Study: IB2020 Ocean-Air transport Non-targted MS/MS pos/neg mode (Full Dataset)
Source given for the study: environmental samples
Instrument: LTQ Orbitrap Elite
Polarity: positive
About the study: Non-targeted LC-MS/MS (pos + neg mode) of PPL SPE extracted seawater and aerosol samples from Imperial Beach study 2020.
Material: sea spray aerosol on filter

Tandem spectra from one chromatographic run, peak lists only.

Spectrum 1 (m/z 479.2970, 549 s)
479.2969, 100; 296.2939, 78

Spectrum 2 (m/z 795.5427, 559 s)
795.5421, 100

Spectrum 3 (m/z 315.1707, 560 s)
315.1688, 88; 269.1893, 9; 255.1738, 35; 237.1631, 12; 227.1790, 5; 195.1164, 9; 187.1114, 13; 186.1644, 6; 170.0853, 100; 154.1082, 53; 153.1019, 5; 147.0801, 5; 114.9609, 6

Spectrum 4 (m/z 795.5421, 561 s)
795.5421, 100

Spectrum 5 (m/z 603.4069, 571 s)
603.4062, 100; 561.3597, 1

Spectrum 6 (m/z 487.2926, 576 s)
341.2663, 100

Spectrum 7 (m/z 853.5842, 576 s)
853.7885, 3; 853.5840, 100

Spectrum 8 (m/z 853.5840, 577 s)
853.7873, 3; 853.7233, 3; 853.5833, 100

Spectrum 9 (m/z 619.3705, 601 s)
499.3586, 100

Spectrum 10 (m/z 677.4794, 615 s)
677.4797, 100

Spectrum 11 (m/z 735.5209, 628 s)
735.5209, 100

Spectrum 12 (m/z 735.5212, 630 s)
735.5206, 100

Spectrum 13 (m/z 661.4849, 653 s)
661.4846, 100

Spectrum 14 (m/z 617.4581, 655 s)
617.4579, 100

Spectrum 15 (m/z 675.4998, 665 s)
675.5001, 100

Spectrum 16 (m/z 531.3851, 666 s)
531.3854, 100; 529.4082, 1

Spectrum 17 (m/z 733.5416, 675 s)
733.5422, 100

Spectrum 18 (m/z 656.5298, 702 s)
613.8007, 98; 532.3477, 89; 483.6927, 84; 441.0067, 95; 406.7714, 87; 390.0471, 90; 307.1261, 100; 188.1136, 92; 168.9387, 80; 141.8503, 94; 84.8725, 80; 82.8689, 97; 79.0860, 81

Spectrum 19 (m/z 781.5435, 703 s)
727.7349, 34; 612.8043, 33; 506.4541, 31; 403.8406, 33; 365.8681, 47; 196.1452, 34; 133.0856, 100; 121.9521, 34; 90.9024, 33; 89.0598, 52; 64.9051, 29

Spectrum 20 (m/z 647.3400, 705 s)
647.3401, 100; 567.3813, 1; 528.3980, 1; 527.3904, 4

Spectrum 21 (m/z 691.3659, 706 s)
691.3619, 100; 572.4218, 1; 571.4168, 3; 341.2654, 1

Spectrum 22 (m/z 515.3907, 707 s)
515.3904, 100; 515.2677, 14

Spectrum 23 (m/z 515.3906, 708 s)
515.3901, 100; 515.2673, 14

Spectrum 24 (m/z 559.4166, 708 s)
559.4163, 100; 439.3393, 1

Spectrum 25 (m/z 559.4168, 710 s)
559.4163, 100; 439.3382, 1

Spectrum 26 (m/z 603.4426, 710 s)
603.4433, 100; 483.3659, 1

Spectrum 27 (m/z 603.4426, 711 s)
603.4436, 100; 483.3656, 1

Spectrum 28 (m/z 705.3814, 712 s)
705.3812, 100; 586.4294, 1; 585.4348, 3; 385.2943, 1

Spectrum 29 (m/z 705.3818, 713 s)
705.3812, 100; 586.4315, 1; 585.4320, 3

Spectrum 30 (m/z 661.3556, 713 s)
661.3550, 100; 581.3900, 1; 542.4073, 1; 541.4052, 3

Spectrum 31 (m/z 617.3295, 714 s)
617.3286, 100; 537.3701, 1; 498.3821, 1; 497.3799, 3

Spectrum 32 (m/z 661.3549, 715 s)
661.3541, 100; 542.4050, 1; 541.4067, 4

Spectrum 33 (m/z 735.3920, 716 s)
735.3817, 100; 634.1890, 1; 616.4452, 1; 615.4493, 2; 601.6130, 1; 533.2510, 1; 479.4398, 1; 407.0188, 1; 386.1803, 1; 385.1769, 1; 372.1643, 1; 208.7856, 1; 123.9436, 1; 71.0514, 1

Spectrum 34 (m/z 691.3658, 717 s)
691.3574, 100; 572.4152, 1; 571.4154, 3

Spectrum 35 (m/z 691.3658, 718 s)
691.3585, 100; 572.4183, 1; 571.4153, 4

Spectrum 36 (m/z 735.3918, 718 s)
661.6816, 24; 651.3645, 24; 616.4386, 40; 615.4452, 100; 400.1529, 25; 386.1776, 37; 385.1761, 49; 371.1635, 24; 369.0136, 26; 361.1587, 25; 360.3732, 24; 335.1534, 24; 112.9388, 29; 106.0874, 24

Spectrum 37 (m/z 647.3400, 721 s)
647.3389, 100; 528.3932, 1; 527.3882, 3

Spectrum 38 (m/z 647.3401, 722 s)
647.3394, 100; 641.9565, 1; 528.3937, 1; 527.3925, 4; 341.2688, 1; 68.8910, 1

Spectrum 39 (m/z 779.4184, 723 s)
779.4174, 100; 698.3651, 1; 659.4587, 2; 648.9914, 1; 437.3330, 1; 378.0784, 1; 363.3138, 1; 244.1573, 1; 148.1447, 1; 103.9654, 1; 96.9354, 1; 90.9153, 1; 71.0859, 1; 50.9374, 1

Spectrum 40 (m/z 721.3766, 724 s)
721.3663, 100; 612.4142, 1; 601.4217, 3; 570.0720, 1; 397.2740, 13; 385.1810, 1; 358.1534, 1; 357.1456, 1; 272.2953, 1; 236.0459, 1; 233.7554, 1; 103.8654, 1; 100.9981, 1; 65.8873, 1

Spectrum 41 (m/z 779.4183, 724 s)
779.4174, 100; 746.5112, 2; 719.2564, 1; 692.5258, 1; 659.4602, 2; 521.8344, 1; 428.2505, 1; 305.2771, 1; 269.2013, 1; 152.0221, 2; 105.1441, 1; 103.1035, 1; 57.9937, 1; 56.0470, 1

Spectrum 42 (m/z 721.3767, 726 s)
721.3662, 100; 601.4169, 3; 600.6069, 1; 500.6068, 1; 495.3181, 1; 440.2896, 1; 401.3119, 1; 397.2731, 10; 394.4776, 1; 341.2679, 1; 300.8496, 1; 300.7592, 1; 188.1738, 1; 83.9988, 1

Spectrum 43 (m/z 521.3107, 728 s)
441.3536, 8; 403.1879, 4; 385.1771, 100; 364.1736, 14; 363.1698, 9; 307.1109, 4

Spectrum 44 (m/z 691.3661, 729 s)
691.3660, 100; 572.4152, 1; 571.4184, 3; 519.3889, 1; 518.3896, 5; 517.3831, 1; 496.4084, 1; 406.2285, 3; 405.2227, 2; 341.2672, 2; 195.0997, 1; 158.9891, 1; 109.1003, 1; 60.9759, 1

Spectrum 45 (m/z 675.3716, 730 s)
675.3703, 100; 556.4276, 1; 555.4211, 3

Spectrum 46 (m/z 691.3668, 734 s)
691.3652, 100; 594.5367, 1; 571.4120, 2; 436.8930, 1; 426.1497, 1; 379.9382, 1; 357.1453, 1; 283.2624, 1; 140.0820, 1; 93.9887, 1; 93.9827, 1; 59.8959, 1

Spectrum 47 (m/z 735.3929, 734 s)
735.3911, 100; 615.4334, 3; 575.1942, 1; 509.3406, 1; 414.9641, 1; 398.3800, 1; 385.2900, 2; 385.1772, 2; 371.1600, 2; 361.8984, 1; 346.6722, 1; 222.1453, 1; 152.0217, 1; 80.9951, 1

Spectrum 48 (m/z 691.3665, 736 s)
691.3655, 100; 571.4116, 3; 507.3593, 1; 503.3201, 1; 447.8120, 1; 416.3529, 1; 299.9654, 1; 283.2631, 1; 117.0199, 1; 98.1312, 1; 67.9234, 1

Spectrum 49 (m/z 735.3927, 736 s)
735.3915, 100; 703.8421, 1; 615.4353, 3; 571.3529, 1; 561.3606, 1; 385.2884, 3; 385.1751, 2; 368.9784, 1; 341.2631, 1; 205.8457, 1; 169.0471, 1; 161.9574, 1; 150.8950, 1; 145.0242, 1

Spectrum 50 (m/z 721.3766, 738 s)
721.3679, 100; 691.9852, 1; 601.4236, 3; 567.6011, 1; 484.4146, 2; 397.2744, 8; 253.8984, 1; 238.9641, 1; 182.1903, 1; 146.0145, 1; 139.8725, 1; 135.9604, 1; 124.9614, 1; 83.0473, 1

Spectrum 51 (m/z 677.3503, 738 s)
677.3427, 100; 660.0971, 1; 614.9400, 1; 597.9056, 1; 557.3982, 3; 519.7593, 1; 513.7632, 1; 509.5477, 1; 332.7270, 1; 320.2919, 1; 187.0986, 1; 172.2188, 1; 153.0523, 2; 135.8356, 1

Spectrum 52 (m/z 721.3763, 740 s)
601.4286, 27; 586.3091, 17; 397.2713, 100; 331.3009, 23; 269.3289, 17; 222.2465, 14; 195.0380, 19; 166.1259, 15; 125.8436, 18; 106.9067, 17; 106.1112, 16; 73.9091, 15; 57.9874, 16

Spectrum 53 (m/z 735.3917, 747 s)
735.3898, 100; 647.5568, 2; 615.4386, 2; 612.1048, 2; 594.8528, 2; 537.9074, 2; 518.0121, 2; 477.7537, 2; 430.8368, 2; 397.4320, 2; 369.8451, 2; 209.1502, 2; 181.1322, 2; 50.9919, 2

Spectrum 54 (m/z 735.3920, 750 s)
735.3920, 100; 671.7117, 2; 615.4413, 4; 474.2649, 2; 435.3467, 2; 394.9603, 2; 385.1756, 4; 369.8896, 2; 303.1007, 2; 290.2932, 2; 168.8353, 2; 166.0739, 2; 148.8833, 2; 127.9946, 2

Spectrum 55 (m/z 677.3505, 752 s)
677.3405, 100; 622.4954, 2; 557.3989, 2; 537.3120, 14; 505.9665, 2; 472.4662, 2; 467.2321, 7; 464.6935, 2; 416.2527, 2; 397.1525, 2; 239.1100, 2; 176.0550, 2; 51.9823, 2

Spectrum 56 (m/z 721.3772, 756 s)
721.3685, 100; 704.6246, 3; 490.3539, 3; 397.2752, 19; 358.3512, 3; 337.0914, 2; 254.8610, 3; 242.7527, 2; 232.7690, 4; 199.0570, 4; 151.9536, 3; 142.0028, 3; 69.9684, 3; 50.0372, 3

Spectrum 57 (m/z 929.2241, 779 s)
929.2195, 100; 848.9407, 5; 709.9011, 5; 609.1943, 6; 594.3970, 5; 437.9911, 6; 307.3355, 6; 199.0634, 5; 195.0596, 6; 177.9660, 6; 170.8651, 5; 108.0073, 8; 107.0573, 5; 72.9985, 9

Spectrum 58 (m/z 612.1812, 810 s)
420.9921, 20; 375.0776, 18; 357.0670, 100; 356.0696, 32; 355.0692, 57; 301.0588, 34; 300.0616, 18; 299.0611, 40; 285.0088, 20; 241.0916, 26; 240.0952, 17; 239.0945, 56; 167.0551, 27; 91.0570, 40

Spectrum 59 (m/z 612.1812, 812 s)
420.9918, 20; 375.0775, 18; 357.0669, 100; 356.0698, 37; 355.0689, 54; 301.0582, 29; 300.0615, 17; 299.0609, 40; 285.0085, 22; 241.0916, 25; 240.0951, 15; 239.0946, 58; 167.0549, 30; 91.0569, 37

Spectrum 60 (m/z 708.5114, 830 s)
607.3888, 33; 551.3259, 92; 495.2643, 100; 439.2013, 7; 250.9727, 5; 159.8410, 4; 128.1529, 4; 82.9147, 4; 65.0411, 6

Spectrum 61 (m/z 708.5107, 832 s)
607.3892, 31; 551.3267, 100; 495.2650, 95; 439.2047, 7

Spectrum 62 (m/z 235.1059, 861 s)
235.1061, 100; 151.0386, 49; 131.9738, 3; 111.0532, 18

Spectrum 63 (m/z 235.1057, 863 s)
235.1062, 100; 151.0388, 49; 131.9740, 2; 111.0533, 17

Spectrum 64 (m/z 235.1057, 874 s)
235.1060, 100; 151.0386, 49; 111.0532, 16

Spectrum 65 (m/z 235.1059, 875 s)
235.1061, 100; 151.0386, 48; 111.0532, 17

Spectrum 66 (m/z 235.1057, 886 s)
235.1061, 100; 217.1205, 2; 151.0386, 50; 111.0532, 19

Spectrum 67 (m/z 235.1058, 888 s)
235.1062, 100; 151.0386, 45; 131.9737, 2; 111.0532, 17

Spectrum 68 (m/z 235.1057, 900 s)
235.1061, 100; 151.0386, 49; 111.0532, 19

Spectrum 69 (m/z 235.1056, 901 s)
235.1059, 100; 151.0387, 49; 111.0532, 17

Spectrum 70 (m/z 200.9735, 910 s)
196.0217, 68; 177.0701, 100; 173.0957, 98; 159.1153, 44; 145.1011, 75; 131.0849, 53; 114.9814, 38; 112.9166, 37; 62.9169, 37

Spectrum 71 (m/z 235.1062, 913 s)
235.1066, 100; 230.1128, 3; 217.1228, 4; 217.0861, 6; 217.0493, 3; 199.8776, 3; 193.1231, 4; 193.0869, 2; 189.0909, 6; 179.1068, 4; 151.0387, 55; 111.0531, 18

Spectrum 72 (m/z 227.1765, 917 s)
227.1749, 100; 209.1645, 45; 199.0755, 3; 100.1116, 61

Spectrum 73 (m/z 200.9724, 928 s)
195.0786, 35; 181.9860, 33; 177.0690, 79; 173.0952, 100; 159.8229, 36; 149.9907, 47; 145.0650, 37; 144.9663, 34; 142.0822, 37; 105.9176, 37; 98.1276, 32; 89.0728, 34; 86.9270, 31; 50.0086, 35

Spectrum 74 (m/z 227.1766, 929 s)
227.1750, 100; 209.1644, 43; 100.1117, 63

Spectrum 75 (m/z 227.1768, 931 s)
227.1750, 100; 209.1645, 43; 100.1117, 63
